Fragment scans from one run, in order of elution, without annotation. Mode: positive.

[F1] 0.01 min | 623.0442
peaks = [
    (331.952, 8),
    (393.972, 22),
    (413.977, 11),
    (415.973, 14),
    (455.988, 20),
    (475.991, 19),
    (477.991, 33),
    (540.006, 100),
    (541.011, 10),
    (558.017, 42)
]

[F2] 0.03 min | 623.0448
peaks = [
    (331.951, 10),
    (393.969, 23),
    (413.977, 14),
    (415.973, 15),
    (455.988, 19),
    (475.995, 19),
    (477.989, 40),
    (540.006, 100),
    (541.007, 12),
    (558.016, 37)
]

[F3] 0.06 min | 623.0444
peaks = [
    (331.953, 8),
    (393.969, 17),
    (413.977, 14),
    (415.972, 14),
    (455.987, 19),
    (475.995, 18),
    (477.989, 40),
    (540.007, 100),
    (541.010, 11),
    (558.016, 31)
]

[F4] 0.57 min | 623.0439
peaks = [
    (331.952, 8),
    (393.970, 18),
    (413.974, 17),
    (415.971, 12),
    (455.986, 18),
    (475.993, 20),
    (477.989, 39),
    (540.006, 100),
    (541.008, 11),
    (558.016, 33)
]

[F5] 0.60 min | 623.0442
peaks = [
    (331.955, 8),
    (393.970, 13),
    (413.976, 9),
    (415.973, 10),
    (455.987, 16),
    (475.994, 22),
    (477.990, 32),
    (540.005, 100),
    (541.011, 10),
    (558.016, 27)
]

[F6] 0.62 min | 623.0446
peaks = [
    (351.958, 8),
    (393.968, 20),
    (413.977, 10),
    (415.974, 14),
    (455.989, 18),
    (475.993, 21),
    (477.991, 38),
    (540.006, 100),
    (541.008, 11),
    (558.017, 29)
]

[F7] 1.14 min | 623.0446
peaks = [
    (331.954, 9),
    (393.970, 18),
    (413.978, 10),
    (415.972, 15),
    (455.987, 18),
    (475.991, 17),
    (477.987, 29),
    (540.007, 100),
    (541.009, 9),
    (558.016, 30)
]

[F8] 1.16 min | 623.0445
peaks = [
    (331.952, 10),
    (393.971, 23),
    (413.976, 13),
    (415.974, 12),
    (455.987, 18),
    (475.993, 15),
    (477.988, 40),
    (540.007, 100),
    (541.010, 14),
    (558.017, 31)
]

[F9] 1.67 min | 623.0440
peaks = [
    (331.952, 7),
    (393.970, 16),
    (413.973, 9),
    (415.972, 13),
    (455.988, 18),
    (475.992, 19),
    (477.989, 34),
    (540.006, 100),
    (541.008, 8),
    (558.015, 26)
]

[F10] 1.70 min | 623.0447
peaks = [
    (331.952, 7),
    (393.971, 18),
    (413.977, 9),
    (415.971, 13),
    (455.986, 17),
    (475.993, 21),
    (477.989, 36),
    (540.006, 100),
    (541.006, 13),
    (558.018, 28)
]

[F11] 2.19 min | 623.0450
peaks = [
    (331.953, 10),
    (393.971, 20),
    (413.976, 11),
    (415.974, 10),
    (455.986, 19),
    (475.995, 21),
    (477.989, 37),
    (540.006, 100),
    (541.008, 12),
    (558.017, 34)
]

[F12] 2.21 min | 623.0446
peaks = [
    (331.952, 9),
    (393.970, 14),
    (413.975, 10),
    (415.972, 11),
    (455.989, 15),
    (475.992, 22),
    (477.989, 36),
    (540.006, 100),
    (541.010, 12),
    (558.016, 32)
]

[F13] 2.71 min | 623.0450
peaks = [
    (331.953, 7),
    (393.970, 19),
    (413.975, 10),
    (415.974, 13),
    (455.987, 18),
    (475.993, 18),
    (477.989, 31),
    (540.006, 100),
    (541.008, 12),
    (558.017, 25)
]

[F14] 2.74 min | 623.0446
peaks = [
    (331.952, 9),
    (393.971, 21),
    (413.975, 13),
    (415.971, 14),
    (455.989, 17),
    (475.994, 19),
    (477.989, 37),
    (540.006, 100),
    (541.012, 10),
    (558.015, 35)
]

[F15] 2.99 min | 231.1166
peaks = [
    (118.065, 10),
    (130.064, 31),
    (143.072, 100),
    (144.077, 12),
    (154.063, 12),
    (156.079, 20),
    (157.086, 11),
    (158.095, 58),
    (167.073, 14),
    (168.079, 33)
]

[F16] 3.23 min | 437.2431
peaks = [
    (247.078, 100)
]

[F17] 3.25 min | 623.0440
peaks = [
    (331.954, 8),
    (393.970, 17),
    (413.978, 9),
    (415.975, 10),
    (455.986, 18),
    (475.995, 18),
    (477.990, 36),
    (540.006, 100),
    (541.005, 9),
    (558.016, 33)
]

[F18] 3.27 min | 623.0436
peaks = [
    (331.952, 9),
    (393.970, 19),
    (413.975, 9),
    (415.971, 14),
    (455.987, 16),
    (475.996, 18),
    (477.989, 33),
    (540.007, 100),
    (541.008, 11),
    (558.015, 30)
]

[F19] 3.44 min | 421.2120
peaks = [
    (80.049, 5),
    (80.946, 4),
    (120.078, 5),
    (233.884, 4),
    (363.199, 100),
    (364.200, 21)
]

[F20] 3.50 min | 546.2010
peaks = [
    (83.085, 5),
    (133.085, 26),
    (177.109, 6),
    (234.114, 8),
    (403.096, 100),
    (404.095, 28),
    (529.169, 7),
    (546.198, 6)
]

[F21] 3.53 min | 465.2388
peaks = [
    (127.032, 6),
    (365.116, 6),
    (407.224, 100),
    (408.233, 15),
    (463.249, 9)
]

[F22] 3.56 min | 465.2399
peaks = [
    (120.081, 10),
    (244.144, 6),
    (389.183, 6),
    (407.225, 100),
    (408.228, 22),
    (409.230, 13)
]

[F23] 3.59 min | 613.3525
peaks = [
    (167.079, 34),
    (183.111, 33),
    (185.089, 34),
    (201.121, 69),
    (280.165, 32),
    (387.227, 100),
    (418.204, 30),
    (526.992, 31)
]

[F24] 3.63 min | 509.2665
peaks = [
    (451.254, 100),
    (452.255, 20)
]

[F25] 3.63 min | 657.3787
peaks = [
    (654.337, 5),
    (655.348, 2),
    (657.370, 100)
]

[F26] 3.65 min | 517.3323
peaks = [
    (59.051, 6),
    (87.046, 6),
    (89.059, 71),
    (90.063, 4),
    (103.074, 100),
    (104.076, 12),
    (117.089, 9),
    (133.085, 66),
    (134.087, 5),
    (147.100, 27)
]

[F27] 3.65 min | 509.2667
peaks = [
    (173.025, 21),
    (451.248, 100),
    (452.250, 19)
]

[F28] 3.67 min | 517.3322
peaks = [
    (87.043, 6),
    (89.059, 69),
    (90.064, 6),
    (103.037, 5),
    (103.074, 100),
    (104.077, 12),
    (133.085, 42),
    (134.092, 6),
    (147.100, 20)
]

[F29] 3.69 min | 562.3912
peaks = [
    (126.090, 6),
    (368.114, 3),
    (385.083, 13),
    (403.096, 100),
    (404.095, 19),
    (405.112, 6)
]

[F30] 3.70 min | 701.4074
peaks = [
    (305.061, 21),
    (328.106, 23),
    (644.010, 100),
    (645.011, 26),
    (698.359, 46)
]

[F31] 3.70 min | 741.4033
peaks = [
    (401.156, 85),
    (414.482, 94),
    (564.104, 100)
]

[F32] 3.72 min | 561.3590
peaks = [
    (89.058, 57),
    (103.074, 100),
    (131.073, 7),
    (133.085, 61),
    (147.102, 25),
    (177.111, 8),
    (385.082, 11),
    (403.092, 70),
    (404.094, 18),
    (405.089, 7)
]

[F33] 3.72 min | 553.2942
peaks = [
    (86.095, 22),
    (158.904, 20),
    (495.280, 100),
    (496.281, 55)
]

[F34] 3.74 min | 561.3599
peaks = [
    (87.044, 11),
    (89.059, 81),
    (103.074, 100),
    (104.077, 8),
    (131.069, 9),
    (133.085, 58),
    (147.101, 18),
    (177.113, 7),
    (403.099, 30),
    (404.098, 6)
]

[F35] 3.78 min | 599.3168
peaks = [
    (539.311, 6),
    (597.307, 100)
]

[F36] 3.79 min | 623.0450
peaks = [
    (89.060, 20),
    (103.074, 26),
    (133.085, 23),
    (147.101, 18),
    (393.972, 18),
    (455.984, 18),
    (475.993, 18),
    (477.989, 39),
    (540.007, 100),
    (558.015, 29)
]

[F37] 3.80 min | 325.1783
peaks = [
    (89.059, 22),
    (163.071, 30),
    (164.068, 100),
    (165.076, 41),
    (182.081, 75),
    (200.085, 24),
    (267.121, 29),
    (278.139, 36),
    (300.151, 30),
    (322.666, 58)
]

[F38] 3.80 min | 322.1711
peaks = [
    (174.071, 37),
    (178.117, 28),
    (189.042, 30),
    (196.093, 80),
    (204.105, 31),
    (207.056, 45),
    (235.120, 29),
    (277.093, 100),
    (291.109, 30),
    (300.147, 78)
]

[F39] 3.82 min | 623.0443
peaks = [
    (89.059, 12),
    (103.075, 16),
    (133.085, 17),
    (393.972, 15),
    (455.985, 18),
    (475.996, 22),
    (477.989, 30),
    (540.006, 100),
    (541.007, 14),
    (558.014, 26)
]

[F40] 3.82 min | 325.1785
peaks = [
    (103.076, 23),
    (120.048, 20),
    (133.086, 22),
    (136.074, 23),
    (164.068, 100),
    (182.082, 16),
    (188.137, 16),
    (229.134, 17),
    (323.169, 27)
]

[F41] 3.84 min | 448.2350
peaks = [
    (317.070, 79),
    (349.180, 75),
    (445.218, 86),
    (445.725, 100)
]

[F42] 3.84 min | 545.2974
peaks = [
    (317.133, 42),
    (333.103, 42),
    (375.109, 55),
    (482.789, 44),
    (526.228, 46),
    (526.282, 46),
    (532.283, 40),
    (542.282, 100),
    (543.280, 55)
]

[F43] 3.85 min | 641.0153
peaks = [
    (413.252, 89),
    (602.049, 100)
]

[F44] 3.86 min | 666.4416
peaks = [
    (59.049, 11),
    (87.044, 16),
    (89.059, 71),
    (103.074, 100),
    (133.085, 93),
    (147.100, 67),
    (148.104, 11),
    (177.111, 43),
    (622.029, 15),
    (649.399, 13)
]

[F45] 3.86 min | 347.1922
peaks = [
    (139.111, 100),
    (197.082, 88),
    (236.132, 76)
]

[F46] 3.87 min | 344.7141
peaks = [
    (89.057, 75),
    (103.074, 51),
    (177.111, 40),
    (180.099, 50),
    (189.047, 40),
    (233.073, 77),
    (277.096, 44),
    (322.164, 100)
]

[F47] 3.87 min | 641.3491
peaks = [
    (583.341, 67),
    (602.017, 100)
]

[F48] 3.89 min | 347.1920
peaks = [
    (344.676, 100)
]

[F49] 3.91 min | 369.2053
peaks = [
    (103.076, 59),
    (126.096, 27),
    (133.086, 33),
    (183.040, 32),
    (214.056, 24),
    (237.106, 27),
    (269.136, 32),
    (366.686, 100),
    (367.188, 72)
]

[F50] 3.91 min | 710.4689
peaks = [
    (59.050, 9),
    (89.059, 33),
    (103.074, 100),
    (117.090, 9),
    (131.067, 9),
    (133.084, 65),
    (135.090, 9),
    (147.100, 32),
    (177.110, 26),
    (693.424, 11)
]

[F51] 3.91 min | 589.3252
peaks = [
    (89.062, 30),
    (133.084, 25),
    (217.104, 25),
    (261.128, 38),
    (501.581, 25),
    (559.015, 29),
    (586.044, 33),
    (586.304, 100),
    (586.802, 40)
]

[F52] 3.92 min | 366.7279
peaks = [
    (103.075, 100),
    (110.100, 61),
    (344.171, 61),
    (344.682, 79)
]

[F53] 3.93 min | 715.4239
peaks = [
    (89.058, 95),
    (103.073, 81),
    (147.099, 100),
    (711.358, 83)
]

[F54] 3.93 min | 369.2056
peaks = [
    (230.860, 48),
    (367.193, 100)
]

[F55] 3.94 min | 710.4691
peaks = [
    (89.058, 52),
    (103.074, 64),
    (133.084, 100),
    (134.087, 17),
    (147.099, 23),
    (177.111, 18)
]

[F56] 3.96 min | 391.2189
peaks = [
    (87.043, 21),
    (103.074, 100),
    (144.078, 34),
    (180.102, 22),
    (283.094, 34),
    (388.695, 31)
]

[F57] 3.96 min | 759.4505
peaks = [
    (147.100, 100),
    (755.479, 52)
]

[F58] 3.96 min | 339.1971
peaks = [
    (83.085, 10),
    (91.054, 6),
    (126.092, 7),
    (136.073, 92),
    (137.077, 14),
    (138.077, 5),
    (164.070, 100),
    (165.073, 10),
    (182.079, 12)
]

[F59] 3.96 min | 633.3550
peaks = [
    (89.060, 36),
    (133.086, 52),
    (199.099, 29),
    (261.124, 17),
    (305.153, 25),
    (393.205, 17),
    (623.043, 15),
    (630.321, 100),
    (630.836, 29),
    (631.340, 49)
]

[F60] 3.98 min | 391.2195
peaks = [
    (58.959, 35),
    (99.045, 33),
    (103.076, 100),
    (208.099, 33),
    (220.030, 39),
    (220.092, 33),
    (233.072, 36),
    (268.049, 36),
    (388.722, 57),
    (389.208, 47)
]

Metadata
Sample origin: Homo sapiens
Acquired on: maXis
Study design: Stool and serum metabolomes of patients with inflammatory bowel disease (Crohn's disease, ulcerative colitis) and healthy controls were profiled by untargeted LC-MS/MS. The design compares disease groups and sample types to find molecular signatures of Crohn's disease location and severity.
Preparation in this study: Stool extracted overnight at 4 C in 70% methanol with sulfamethoxazole standard, diluted 1:4; Kinetex C18 UPLC, Bruker maxis qTOF, positive mode, data-dependent MS2.
Material: feces
Clinical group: ulcerative colitis
Data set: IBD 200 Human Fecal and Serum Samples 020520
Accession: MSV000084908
